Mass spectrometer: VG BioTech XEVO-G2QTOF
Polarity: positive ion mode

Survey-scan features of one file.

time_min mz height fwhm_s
3.04 440.040 4.6e2 2
3.04 425.093 2.8e2 1
3.04 452.123 4.1e2 2
3.04 234.097 3.4e2 2
3.04 234.039 3.8e2 1
3.05 203.131 5.7e2 2
3.05 381.140 5.8e2 1
3.05 234.100 2.8e2 2
3.06 279.096 2.7e2 1
3.06 502.990 3.7e2 3
3.06 253.116 3.2e2 1
3.06 175.038 3.1e2 1
3.07 370.113 5.9e2 3
3.07 277.166 6.0e2 1
3.07 209.054 5.0e2 2
3.07 235.075 3.0e2 2
3.07 407.064 3.0e2 3
3.07 279.092 2.9e2 2
3.07 259.125 2.7e2 1
3.07 422.026 5.7e2 3
3.07 189.049 3.3e2 2
3.07 817.182 3.0e2 3
3.10 131.066 3.4e2 2
3.10 186.959 6.1e2 3
3.11 202.129 4.9e2 1
3.12 252.108 4.9e2 1
3.13 158.003 3.3e2 1
3.13 141.958 3.0e2 2
3.15 111.020 5.9e2 6
3.15 130.970 3.4e2 1
3.15 158.001 3.5e2 1
3.16 339.124 4.4e2 2
3.16 128.950 3.2e2 5
3.16 130.008 2.6e2 1
3.17 158.003 2.8e2 2
3.18 369.118 2.8e2 1
3.18 339.117 3.5e2 1
3.19 141.962 3.0e2 1
3.19 171.150 2.7e2 2
3.19 130.159 3.5e2 1
3.20 110.023 3.5e2 1
3.21 158.002 4.0e2 2
3.21 353.131 4.0e2 1
3.22 207.072 3.1e2 1
3.23 130.964 3.2e2 1
3.23 154.990 3.4e2 1
3.23 156.965 2.8e2 1
3.23 113.964 2.8e2 1
3.23 141.958 5.4e2 1
3.23 199.985 2.7e2 2
3.23 284.111 2.7e2 2
3.23 130.966 4.6e2 1
3.24 171.996 3.0e2 1
3.25 154.991 2.7e2 1
3.25 440.156 5.1e2 1
3.26 208.069 4.4e2 2
3.26 141.961 3.7e2 0
3.26 158.002 5.0e2 3
3.27 129.065 2.9e2 2
3.27 354.136 4.6e2 1
3.27 171.149 3.0e2 1
3.28 262.072 2.7e2 1
3.29 186.959 6.0e2 1
3.29 112.018 3.7e2 1
3.30 182.984 3.6e2 2
3.30 374.125 2.7e2 2
3.31 110.020 6.3e2 5
3.31 353.139 2.7e2 1
3.31 369.116 6.0e2 1
3.32 111.022 3.7e2 1
3.32 175.119 3.1e2 3
3.33 385.056 3.4e2 1
3.33 130.965 4.8e2 3
3.35 141.958 5.3e2 1
3.35 826.163 3.6e2 1
3.35 182.985 3.5e2 2
3.36 487.052 4.6e2 2
3.36 227.078 3.2e2 1
3.36 209.070 5.6e2 3
3.36 827.164 3.4e2 1
3.36 369.115 3.1e2 1
3.36 418.166 2.7e2 1
3.36 607.152 6.3e2 2
3.36 811.215 5.3e2 2
3.36 312.108 3.7e2 2
3.36 411.090 2.7e2 1
3.36 325.115 3.9e2 1
3.36 175.119 3.7e2 2
3.36 130.969 3.3e2 0
3.36 174.970 3.1e2 2
3.37 427.084 3.4e2 1
3.37 795.225 3.3e2 2
3.37 549.193 2.9e2 1
3.37 414.092 5.0e2 2
3.37 665.113 5.2e2 1
3.37 325.108 4.1e2 1
3.37 607.656 5.8e2 1
3.37 790.272 4.3e2 1
3.37 827.171 3.5e2 2
3.37 426.090 5.3e2 3
3.37 186.958 4.7e2 1
3.37 826.170 3.6e2 1
3.38 130.968 3.4e2 2
3.38 414.087 3.0e2 2
3.38 418.172 2.8e2 1
3.38 411.082 2.8e2 1
3.38 549.184 4.1e2 0
3.38 607.146 4.2e2 1
3.38 795.241 3.5e2 1
3.39 378.025 2.7e2 2
3.39 182.988 2.8e2 1
3.39 308.112 3.4e2 1
3.39 110.021 5.3e2 1
3.39 141.960 4.5e2 1
3.40 811.213 2.9e2 1
3.40 539.192 5.0e2 1
3.40 308.115 3.0e2 1
3.40 110.017 2.7e2 1
3.41 419.694 4.0e2 2
3.41 141.958 3.9e2 3
3.42 199.988 2.7e2 0
3.42 175.037 2.7e2 1
3.42 422.166 2.7e2 1
3.42 356.121 6.2e2 2
3.42 182.064 5.5e2 2
3.43 123.115 3.5e2 1
3.43 176.059 2.6e2 1
3.43 355.182 5.0e2 1
3.43 158.004 3.3e2 1
3.43 443.086 2.8e2 1
3.43 186.953 3.8e2 1
3.44 425.156 3.3e2 2
3.44 208.070 5.5e2 1
3.44 373.124 2.8e2 1
3.44 443.098 3.4e2 1
3.44 112.018 2.8e2 1
3.45 195.121 3.1e2 1
3.45 186.962 3.5e2 1
3.45 194.071 3.7e2 1
3.45 425.151 2.8e2 1
3.46 440.037 2.7e2 1
3.46 355.116 2.7e2 1
3.46 341.136 2.8e2 2
3.46 128.950 2.7e2 4
3.46 158.002 3.7e2 1
3.46 227.166 2.9e2 1
3.47 224.071 5.9e2 1
3.47 175.040 3.2e2 2
3.47 432.199 3.1e2 1
3.47 341.142 3.2e2 1
3.48 186.958 5.9e2 3
3.48 432.188 4.8e2 2
3.48 404.228 3.6e2 1
3.48 130.964 3.4e2 1
3.48 382.098 2.7e2 2
3.48 425.083 6.2e2 0
3.48 386.116 3.3e2 2
3.48 440.041 4.8e2 2
3.49 369.118 3.2e2 1
3.49 432.180 3.5e2 1
3.49 532.998 3.4e2 1
3.49 425.094 3.2e2 1
3.50 238.071 6.2e2 2
3.50 141.958 3.1e2 2
3.50 189.126 3.0e2 1
3.50 182.987 3.0e2 1
3.50 128.952 2.7e2 1
3.50 355.123 3.0e2 0
3.50 186.954 5.6e2 1
3.51 111.020 5.8e2 1
3.51 177.079 4.5e2 1
3.51 400.122 6.4e2 1
3.51 425.079 3.8e2 1
3.51 404.163 3.7e2 1
3.52 373.128 3.0e2 1
3.52 233.081 4.3e2 1
3.53 141.959 3.5e2 1
3.53 191.036 3.0e2 1
3.53 705.211 2.8e2 2
3.54 440.110 3.8e2 1
3.54 409.183 2.8e2 1
3.55 111.020 4.4e2 1
3.55 112.018 3.0e2 1
3.55 208.063 2.8e2 1
3.55 440.113 5.3e2 2
3.55 227.165 4.2e2 3
3.55 371.211 2.8e2 1
3.55 191.033 3.2e2 2
3.55 135.114 3.3e2 1
3.55 141.960 3.6e2 2
3.55 441.115 2.9e2 1
3.55 215.074 2.8e2 1
3.56 149.097 4.4e2 2
3.56 161.134 5.9e2 2
3.56 418.248 2.6e2 3
3.56 179.144 3.4e2 1
3.56 156.967 2.9e2 0
3.56 123.080 3.5e2 2
3.57 135.118 4.7e2 2
3.58 189.131 3.9e2 1
